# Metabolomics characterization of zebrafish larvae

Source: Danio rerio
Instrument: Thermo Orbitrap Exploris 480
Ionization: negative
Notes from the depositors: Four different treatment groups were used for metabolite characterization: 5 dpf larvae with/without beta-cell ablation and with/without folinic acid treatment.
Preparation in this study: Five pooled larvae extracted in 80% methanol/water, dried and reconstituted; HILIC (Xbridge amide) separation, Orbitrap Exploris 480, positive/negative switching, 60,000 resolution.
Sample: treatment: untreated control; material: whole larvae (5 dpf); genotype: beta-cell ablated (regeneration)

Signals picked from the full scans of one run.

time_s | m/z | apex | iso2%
265 | 161.936 | 1.9e5 | -
265 | 480.119 | 1.3e5 | -
265 | 635.195 | 1.1e5 | -
265 | 611.158 | 1.1e5 | -
265 | 280.031 | 1.0e5 | -
265 | 119.035 | 8.7e4 | -
265 | 819.529 | 8.2e4 | -
265 | 294.050 | 7.6e4 | -
265 | 354.040 | 7.5e4 | -
265 | 421.082 | 7.0e4 | -
265 | 302.051 | 7.0e4 | -
265 | 438.090 | 6.9e4 | -
265 | 420.080 | 6.3e4 | -
265 | 376.086 | 6.1e4 | -
265 | 231.069 | 6.6e4 | -
265 | 91.004 | 6.4e4 | -
266 | 158.941 | 7.0e4 | -
267 | 142.998 | 8.0e4 | -
269 | 122.025 | 9.0e4 | -
269 | 99.009 | 5.6e5 | -
269 | 159.939 | 3.3e5 | -
269 | 215.073 | 1.4e5 | -
269 | 204.942 | 1.2e5 | -
269 | 389.055 | 8.2e4 | -
269 | 588.169 | 6.2e4 | -
270 | 296.090 | 5.9e5 | -
270 | 73.522 | 1.1e5 | -
271 | 362.072 | 2.9e5 | -
271 | 244.985 | 6.7e4 | -
273 | 85.030 | 2.7e5 | -
273 | 230.998 | 6.6e4 | -
274 | 79.030 | 4.4e5 | -
274 | 294.106 | 2.7e5 | -
274 | 294.062 | 2.7e5 | -
274 | 294.067 | 1.8e5 | -
274 | 760.492 | 8.1e4 | -
274 | 376.088 | 6.9e4 | -
274 | 300.040 | 6.8e4 | -
274 | 178.037 | 6.5e4 | -
274 | 208.935 | 6.1e4 | -
276 | 162.982 | 6.7e4 | -
276 | 253.217 | 5.9e4 | -
279 | 105.017 | 7.6e4 | -
279 | 88.004 | 4.6e5 | -
279 | 315.003 | 1.3e5 | -
279 | 300.987 | 1.0e5 | -
279 | 564.344 | 6.4e4 | -
280 | 303.003 | 4.9e5 | -
280 | 111.009 | 3.2e5 | -
280 | 189.034 | 1.9e5 | -
280 | 294.056 | 9.7e4 | -
280 | 428.049 | 9.2e4 | -
280 | 486.111 | 8.8e4 | -
280 | 210.983 | 7.6e4 | -
280 | 82.961 | 6.8e4 | -
280 | 862.560 | 6.5e4 | -
280 | 226.012 | 5.7e4 | -
282 | 391.032 | 1.5e5 | -
282 | 145.014 | 1.4e5 | -
282 | 89.024 | 1.1e5 | -
282 | 237.025 | 7.4e4 | -
282 | 156.895 | 5.7e4 | -
282 | 281.249 | 3.7e5 | -
282 | 283.264 | 3.4e5 | -
282 | 845.544 | 3.1e5 | -
282 | 216.015 | 3.1e5 | -
282 | 208.986 | 2.3e5 | -
282 | 293.176 | 2.3e5 | -
282 | 349.098 | 2.2e5 | -
282 | 229.997 | 1.9e5 | -
282 | 196.045 | 1.5e5 | -
282 | 468.101 | 1.5e5 | -
282 | 151.040 | 1.5e5 | -
282 | 377.055 | 1.4e5 | -
282 | 347.027 | 1.0e5 | -
282 | 196.994 | 9.7e4 | -
282 | 837.525 | 9.2e4 | -
282 | 237.055 | 8.5e4 | -
282 | 295.228 | 8.1e4 | -
282 | 256.237 | 7.5e4 | -
282 | 174.013 | 7.4e4 | -
282 | 227.202 | 6.7e4 | -
282 | 206.068 | 6.4e4 | -
283 | 95.025 | 2.7e5 | -
283 | 222.063 | 8.6e4 | -
283 | 277.057 | 6.4e4 | -
283 | 295.031 | 6.0e4 | -
284 | 111.009 | 3.8e5 | -
284 | 112.988 | 3.1e5 | -
284 | 85.030 | 2.7e5 | -
284 | 295.067 | 1.8e5 | -
284 | 71.014 | 1.5e5 | -
284 | 87.009 | 9.2e4 | -
284 | 138.988 | 9.2e4 | -
284 | 127.001 | 9.0e4 | -
284 | 189.004 | 8.2e4 | -
284 | 849.546 | 7.6e4 | -
284 | 83.014 | 7.2e4 | -
284 | 197.046 | 6.6e4 | -
284 | 234.026 | 2.1e5 | -
